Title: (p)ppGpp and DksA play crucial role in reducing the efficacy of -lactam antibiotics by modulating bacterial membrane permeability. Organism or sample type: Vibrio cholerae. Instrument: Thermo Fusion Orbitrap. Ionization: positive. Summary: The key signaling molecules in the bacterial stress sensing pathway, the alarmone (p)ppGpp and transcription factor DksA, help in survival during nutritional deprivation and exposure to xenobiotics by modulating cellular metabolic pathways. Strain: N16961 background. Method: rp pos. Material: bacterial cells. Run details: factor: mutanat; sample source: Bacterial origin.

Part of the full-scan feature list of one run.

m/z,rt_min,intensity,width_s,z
640.4029,7.76,4.3e4,5,-
457.2481,7.76,3.5e4,7,-
183.0628,7.76,3.4e4,9,-
197.0784,7.76,3.2e4,9,-
203.1278,7.76,7.8e3,23,-
306.2429,7.76,5.5e3,11,-
175.0966,7.76,5.4e3,7,-
250.9031,7.76,4.4e3,16,-
564.3591,7.79,3.9e4,5,-
569.3139,7.79,3.0e4,5,-
547.3326,7.79,2.0e4,7,-
394.1974,7.79,1.8e4,7,-
427.2918,7.79,1.3e4,11,-
128.1071,7.79,5.8e3,138,-
153.0071,7.79,4.2e3,18,-
760.4002,7.81,1.6e4,9,-
374.2286,7.81,1.2e4,9,-
618.3249,7.81,1.0e4,12,-
566.3013,7.81,9.2e3,7,-
172.9788,7.81,5.4e3,14,-
137.0767,7.81,4.2e3,18,-
177.1122,7.84,2.8e4,11,-
638.9968,7.84,1.1e4,7,-
218.0281,7.84,9.9e3,18,-
181.0836,7.84,9.2e3,44,-
372.1059,7.84,8.1e3,23,-
151.0750,7.84,4.8e3,7,-
131.1068,7.87,1.6e4,11,-
498.3289,7.87,1.3e4,7,-
197.0178,7.90,4.4e4,14,-
193.0835,7.90,1.9e4,9,-
195.0628,7.90,1.4e4,11,-
137.0598,7.90,1.2e4,7,-
205.0119,7.90,9.2e3,204,-
299.1264,7.90,4.9e3,25,-
179.1054,7.90,4.9e3,18,-
611.1973,7.93,3.4e4,7,-
633.1793,7.93,2.8e4,7,-
378.2389,7.93,2.1e4,7,-
120.9809,7.93,1.7e4,282,-
185.1173,7.93,1.4e4,25,-
205.0472,7.93,1.2e4,7,-
130.0863,7.93,7.6e3,99,-
122.0094,7.93,6.9e3,16,-
864.4083,7.93,6.9e3,11,-
116.0166,7.93,6.0e3,94,-
133.9599,7.93,4.8e3,18,-
558.8021,7.96,4.5e4,5,2
207.0992,7.96,1.9e4,11,-
205.0856,7.96,1.4e4,12,-
143.9969,7.96,7.0e3,103,-
277.1047,7.96,6.8e3,12,-
81.0530,7.96,6.6e3,90,-
225.1851,7.96,5.6e3,27,-
237.1113,7.96,4.8e3,12,-
443.2865,7.99,3.2e4,7,-
247.0942,7.99,2.0e4,7,-
463.2526,7.99,1.5e4,5,-
293.0997,7.99,1.3e4,11,-
225.1122,7.99,1.3e4,9,-
179.1053,7.99,7.2e3,48,-
271.2633,7.99,4.2e3,12,-
162.9914,8.02,3.8e4,21,-
533.3426,8.02,1.4e4,5,-
621.6994,8.02,1.2e4,7,3
211.0941,8.02,9.1e3,16,-
163.0742,8.02,4.9e3,12,-
592.3016,8.05,4.2e4,7,-
325.2222,8.05,4.1e4,11,-
141.0910,8.05,2.4e4,18,-
543.7317,8.05,1.8e4,7,-
74.0602,8.05,1.7e4,310,-
409.1748,8.05,1.0e4,7,-
123.0034,8.05,1.0e4,142,-
153.0064,8.05,4.7e3,14,-
311.2557,8.08,4.3e3,34,-
316.1756,8.11,4.1e4,7,-
337.1049,8.11,3.2e4,7,-
383.1014,8.11,2.8e4,5,-
135.0805,8.11,2.3e4,9,-
221.0421,8.11,1.4e4,7,-
358.2701,8.11,1.3e4,7,-
227.1279,8.11,8.1e3,14,-
775.3659,8.11,8.0e3,9,-
144.9482,8.11,4.7e3,39,-
359.3156,8.11,4.3e3,9,-
167.1043,8.14,4.0e4,7,-
693.7020,8.14,3.6e4,5,-
151.0752,8.14,6.5e3,18,-
317.2435,8.14,6.4e3,9,-
207.1591,8.14,6.4e3,51,-
219.0276,8.14,4.2e3,18,-
441.3073,8.17,1.6e4,9,-
199.1324,8.17,1.0e4,32,-
216.1288,8.17,6.4e3,21,-
79.0544,8.17,5.3e3,41,-
241.2038,8.20,2.9e4,7,-
467.1021,8.20,2.3e4,479,-
164.1046,8.20,1.7e4,11,-
183.1016,8.20,1.5e4,122,-
244.2271,8.20,1.4e4,20,-
158.9631,8.20,6.6e3,11,-
251.1853,8.23,3.5e4,298,-
273.1672,8.23,2.2e4,20,-
588.3028,8.23,2.1e4,9,-
165.0909,8.23,1.1e4,62,-
341.2664,8.23,7.2e3,20,-
226.1591,8.23,7.2e3,48,-
117.1023,8.23,5.1e3,32,-
304.2483,8.26,4.2e4,30,1
127.0346,8.26,3.6e4,200,-
180.1594,8.26,2.9e4,5,-
247.0853,8.26,2.5e4,7,-
229.0505,8.26,2.3e4,11,-
473.2761,8.26,1.6e4,9,-
205.0471,8.26,1.4e4,12,-
159.9823,8.26,1.0e4,92,-
207.0685,8.26,9.9e3,11,-
250.2014,8.26,7.3e3,43,-
145.1223,8.26,6.8e3,12,-
169.1223,8.29,3.1e4,44,-
167.1066,8.29,2.2e4,25,-
107.0856,8.29,1.4e4,51,-
134.0380,8.29,7.3e3,34,-
173.0793,8.29,5.9e3,37,-
281.2475,8.29,5.1e3,12,-
223.0940,8.32,4.7e4,7,-
123.1169,8.32,3.1e4,21,-
191.1043,8.32,2.5e4,12,-
835.4416,8.32,2.5e4,5,-
189.0886,8.32,9.9e3,18,-
162.9914,8.35,3.8e4,66,-
217.1434,8.35,3.3e4,9,-
141.0910,8.35,2.2e4,16,-
203.1278,8.35,2.1e4,9,-
189.1122,8.35,1.7e4,7,-
201.1122,8.35,7.3e3,57,-
282.2792,8.35,5.9e3,21,-
213.1123,8.35,4.6e3,12,-
171.1492,8.38,4.1e4,18,-
750.1885,8.38,2.6e4,7,1
136.0216,8.38,2.1e4,135,-
841.4131,8.38,2.0e4,5,2
205.0859,8.38,1.6e4,30,-
171.1016,8.38,1.5e4,32,-
570.8285,8.38,1.3e4,7,-
221.0784,8.38,1.2e4,12,-
181.0711,8.38,9.8e3,12,-
231.0992,8.38,9.3e3,12,-
479.1432,8.38,7.8e3,7,-
205.1223,8.38,6.4e3,280,-
127.9794,8.38,6.0e3,34,-
247.0940,8.38,5.2e3,16,-
301.1687,8.41,4.5e4,340,-
227.1253,8.41,3.7e4,7,-
195.0992,8.41,2.4e4,21,-
140.9525,8.41,1.3e4,151,-
163.0605,8.41,1.1e4,20,-
213.1485,8.41,6.6e3,44,-
172.1332,8.41,6.1e3,9,-
191.1067,8.41,4.9e3,23,-
306.2639,8.44,2.6e4,30,-
148.9758,8.44,1.9e4,53,-
166.0355,8.44,1.1e4,27,-
180.0512,8.47,2.9e4,35,-
229.1409,8.47,1.4e4,11,-
273.2425,8.47,1.2e4,321,-
113.0346,8.47,6.3e3,25,-
185.0573,8.50,4.6e4,7,-
191.9721,8.50,1.2e4,126,-
159.9692,8.50,1.1e4,87,-
116.0530,8.50,9.4e3,30,-
289.1047,8.50,5.5e3,9,-
205.9877,8.52,2.3e4,190,-
202.0331,8.52,1.6e4,30,-
140.0319,8.52,1.3e4,170,-
243.0992,8.52,1.1e4,11,-
195.1016,8.52,7.2e3,43,-
307.1150,8.52,7.2e3,20,-
221.1164,8.52,6.9e3,27,-
464.1438,8.52,6.3e3,12,-
183.0628,8.52,5.8e3,23,-
104.0788,8.52,5.7e3,57,-
146.0812,8.52,5.4e3,12,-
383.2640,8.55,3.4e4,9,-
136.9896,8.55,2.5e4,145,-
317.1360,8.55,1.2e4,11,-
173.9848,8.55,9.7e3,99,-
178.9638,8.55,6.7e3,25,-
197.1900,8.55,6.2e3,43,-
143.9590,8.55,6.2e3,41,-
155.0703,8.55,5.8e3,25,-
103.0063,8.55,5.4e3,20,-
144.9482,8.55,4.7e3,11,-
104.9635,8.58,2.0e4,140,-
235.0962,8.58,1.2e4,12,-
257.0785,8.58,1.1e4,12,-
302.1721,8.58,1.0e4,149,-
199.1328,8.58,8.4e3,32,-
158.0125,8.58,6.9e3,92,-
158.9631,8.58,5.7e3,21,-
317.1411,8.61,3.9e4,126,1
303.1203,8.61,3.2e4,14,-
656.3572,8.61,2.0e4,7,-
175.0752,8.61,1.8e4,12,-
125.9863,8.61,1.7e4,163,-
197.0573,8.61,1.6e4,7,-
291.1203,8.61,7.7e3,12,-
185.0807,8.61,7.3e3,19,-
88.9686,8.61,6.4e3,35,-
149.1325,8.61,5.4e3,12,-
259.0941,8.61,5.3e3,9,-
150.0155,8.61,5.2e3,18,-
159.1016,8.61,4.4e3,18,-
144.1384,8.64,1.7e4,130,-
563.1617,8.64,1.2e4,53,-
275.0890,8.64,1.1e4,21,-
207.1365,8.64,7.4e3,50,-
144.9809,8.64,7.3e3,12,-
256.0792,8.64,6.1e3,43,-
217.0835,8.64,5.6e3,12,-
139.0754,8.67,4.9e4,19,-
141.9587,8.67,3.4e4,108,-
217.1199,8.67,2.3e4,12,-
130.9630,8.67,1.9e4,122,-
121.0166,8.67,9.3e3,355,-
259.1027,8.70,4.8e4,5,-
101.0962,8.70,4.1e4,41,-
145.1224,8.70,4.1e4,7,-
236.1857,8.70,3.7e4,7,-
178.1226,8.70,3.0e4,7,-
219.0474,8.70,1.6e4,7,-
112.1203,8.70,1.0e4,165,-
109.0761,8.70,9.7e3,154,-
282.2792,8.70,8.1e3,50,-
394.3470,8.70,7.0e3,71,-
128.1070,8.70,6.4e3,12,-
206.0669,8.70,6.4e3,16,-
306.2429,8.70,6.3e3,12,-
295.0853,8.73,3.1e4,7,-
781.1652,8.73,2.0e4,12,-
331.2092,8.73,1.4e4,9,-
309.2272,8.73,1.3e4,7,-
251.1642,8.73,9.9e3,14,-
757.1878,8.73,8.4e3,9,-
167.0227,8.73,5.1e3,18,-
203.1795,8.73,5.0e3,27,-
203.1067,8.76,3.5e4,7,-
269.2114,8.76,1.2e4,19,-
203.1278,8.76,1.1e4,27,-
923.4609,8.76,9.8e3,11,-
142.9494,8.76,8.6e3,48,-
758.1752,8.76,6.3e3,9,-
166.0863,8.76,4.5e3,12,-
235.1540,8.79,4.6e4,9,-
252.1805,8.79,3.6e4,7,-
225.1098,8.79,3.6e4,9,-
207.1591,8.79,1.7e4,11,-
221.1167,8.79,9.2e3,30,-
335.1103,8.79,9.0e3,43,-
181.0835,8.79,5.7e3,27,-
261.1097,8.82,4.7e4,11,-
107.9669,8.82,2.4e4,193,-
239.1279,8.82,2.1e4,14,-
151.0754,8.82,1.7e4,16,-
205.1201,8.82,1.5e4,14,-
141.0909,8.82,1.1e4,11,-
197.1148,8.82,1.1e4,92,-
247.2268,8.82,8.3e3,7,-
256.1544,8.82,7.5e3,7,-
151.0966,8.82,5.7e3,28,-
179.1067,8.85,3.6e4,7,-
284.2277,8.85,3.5e4,137,-
291.1202,8.85,2.0e4,11,-
80.9480,8.85,1.7e4,144,-
231.0991,8.85,1.6e4,7,-
209.1173,8.85,1.1e4,28,-
133.9614,8.85,9.2e3,62,-
253.2527,8.85,5.1e3,25,-
217.0472,8.85,4.5e3,16,-
219.0992,8.88,4.0e4,7,-
197.1172,8.88,3.7e4,7,-
183.0992,8.88,3.7e4,7,-
155.1067,8.88,3.3e4,43,-
294.1701,8.88,2.8e4,9,-
177.0910,8.88,2.6e4,16,-
214.0896,8.88,2.1e4,9,-
177.0886,8.88,1.6e4,9,-
199.0730,8.88,1.4e4,9,-
72.0445,8.88,9.8e3,27,-
265.1412,8.88,8.5e3,30,-
142.0350,8.88,6.4e3,51,-
319.1417,8.88,6.2e3,9,-
463.2878,8.91,1.5e4,9,-
154.9557,8.91,1.2e4,126,-
263.1253,8.91,9.6e3,55,-
229.1429,8.91,7.8e3,20,-
401.1596,8.94,4.0e4,7,-
749.1953,8.94,3.8e4,7,-
205.1434,8.94,3.7e4,7,-
748.1933,8.94,3.4e4,5,-
214.1802,8.94,2.9e4,9,-
87.0442,8.94,2.3e4,11,-
181.1223,8.94,1.4e4,80,-
199.1328,8.94,1.2e4,37,-
225.1481,8.94,1.1e4,37,-
305.2687,8.94,9.1e3,247,-
441.1521,8.97,3.6e4,9,1
455.1313,8.97,2.2e4,7,-
183.1370,8.97,2.1e4,16,-
149.0962,8.97,1.8e4,11,-
277.1046,8.97,1.2e4,11,-
253.1437,8.97,1.1e4,25,-
235.0966,8.97,1.0e4,7,-
175.9853,8.97,8.9e3,90,-
171.1016,8.97,8.1e3,18,-
185.0807,8.97,7.7e3,21,-
429.0888,8.97,6.4e3,25,-
208.1777,8.97,5.0e3,18,-
419.1701,9.00,2.6e4,7,-
139.0754,9.00,2.3e4,48,-
275.1252,9.00,1.5e4,12,-
315.1204,9.00,8.9e3,9,-
311.2560,9.00,6.5e3,43,-
203.0526,9.00,4.6e3,16,-
275.0890,9.03,4.6e4,9,-
203.1067,9.03,3.6e4,11,-
187.1329,9.03,1.6e4,60,-
165.0910,9.03,1.2e4,20,-
189.0886,9.03,1.1e4,16,-
88.9911,9.03,9.4e3,124,-
225.0887,9.03,9.0e3,14,-
249.1118,9.03,8.7e3,18,-
70.9806,9.03,8.0e3,82,-
341.2664,9.03,7.7e3,55,-
318.1445,9.03,6.7e3,12,-
267.1593,9.03,6.4e3,20,-
288.2534,9.06,3.1e4,7,-
163.0795,9.06,2.4e4,158,-
307.1154,9.06,1.6e4,12,-
282.2217,9.06,1.4e4,479,-
186.2216,9.06,1.3e4,12,-
235.1302,9.06,1.0e4,28,-
120.0198,9.06,9.8e3,106,-
287.1254,9.06,9.1e3,34,-
241.0835,9.06,8.2e3,25,-
421.3222,9.06,6.3e3,90,-
136.1050,9.06,6.2e3,78,-
441.2976,9.09,3.7e4,41,-
161.0937,9.09,2.6e4,230,-
243.0992,9.09,9.8e3,30,-
118.0863,9.09,8.9e3,35,-
217.1435,9.09,8.6e3,12,-
302.1444,9.09,8.2e3,62,-
157.0836,9.12,3.3e4,163,-
151.1118,9.12,3.1e4,46,-
179.1043,9.12,2.1e4,9,-
163.1118,9.12,1.3e4,14,-
389.2512,9.12,1.2e4,7,-
225.1962,9.12,9.1e3,135,-
291.2279,9.12,9.0e3,7,-
216.1289,9.12,6.4e3,50,-
163.0390,9.15,3.5e4,9,-
184.0581,9.15,3.0e4,41,-
181.0495,9.15,2.1e4,7,-
285.1911,9.15,1.7e4,240,-
103.9782,9.15,1.1e4,172,-
307.1517,9.15,6.5e3,20,-
279.1202,9.17,3.0e4,9,-
293.1358,9.17,2.6e4,18,-
251.1284,9.17,2.0e4,11,-
215.1642,9.17,1.4e4,362,-
288.1806,9.17,1.4e4,12,-
257.0785,9.17,1.2e4,16,-
237.1489,9.17,1.2e4,30,-
189.1274,9.17,9.8e3,14,-
81.0172,9.17,8.0e3,158,-
122.9295,9.17,8.0e3,71,-
218.0280,9.17,5.9e3,25,-
191.1642,9.20,3.5e4,9,-
193.1224,9.20,3.1e4,21,-
401.1597,9.20,2.8e4,12,-
309.1309,9.20,1.6e4,11,-
183.1380,9.20,1.5e4,60,-
452.2773,9.20,1.1e4,9,-
172.9787,9.20,7.1e3,82,-
219.1355,9.23,4.9e4,9,-
209.1148,9.23,4.4e4,9,-
243.1955,9.23,3.6e4,7,-
195.1012,9.23,3.6e4,7,-
305.1359,9.23,2.4e4,12,-
235.1330,9.23,1.6e4,21,-
215.1043,9.23,1.4e4,18,-
303.1204,9.23,1.1e4,11,-
365.1055,9.23,7.1e3,9,-
279.0933,9.26,4.8e4,9,-
134.0812,9.26,4.7e4,199,-
197.1536,9.26,4.6e4,35,-
489.2308,9.26,4.2e4,5,-
241.1799,9.26,1.2e4,32,-
